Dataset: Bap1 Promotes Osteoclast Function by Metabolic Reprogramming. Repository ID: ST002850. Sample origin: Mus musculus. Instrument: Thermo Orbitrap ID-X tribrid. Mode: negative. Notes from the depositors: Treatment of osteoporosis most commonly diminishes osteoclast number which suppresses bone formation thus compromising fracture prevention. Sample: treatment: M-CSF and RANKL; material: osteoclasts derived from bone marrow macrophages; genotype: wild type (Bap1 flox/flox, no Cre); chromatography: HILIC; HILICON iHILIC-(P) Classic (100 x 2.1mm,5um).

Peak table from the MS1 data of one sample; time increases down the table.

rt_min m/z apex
14.97 92.022 6.5e3
14.97 151.061 3.8e3
14.97 141.056 1.5e3
15.00 91.040 1.7e4
15.00 117.019 8.1e3
15.03 196.939 3.2e4
15.03 121.041 1.8e4
15.03 115.051 1.4e4
15.03 97.041 1.0e4
15.03 93.019 4.6e3
15.03 167.046 1.4e3
15.06 94.993 2.8e4
15.06 96.970 1.3e4
15.09 91.030 1.2e4
15.13 129.056 7.5e3
15.16 93.009 3.6e4
15.19 111.020 9.7e3
15.19 147.030 2.2e3
15.22 112.052 1.7e4
15.22 116.072 1.0e4
15.22 88.004 8.1e3
15.22 129.067 1.5e3
15.26 109.041 9.6e3
15.26 82.030 8.1e3
15.29 97.041 1.0e4
15.32 91.030 1.1e4
15.32 86.025 7.7e3
15.35 134.047 1.8e4
15.35 111.020 9.1e3
15.39 112.986 4.0e4
15.39 94.993 2.6e4
15.39 130.087 1.9e4
15.39 121.041 1.8e4
15.39 135.045 1.3e4
15.42 115.051 1.5e4
15.42 116.928 1.4e4
15.42 80.965 9.4e3
15.42 114.936 4.5e3
15.42 98.026 1.5e3
15.45 112.052 1.9e4
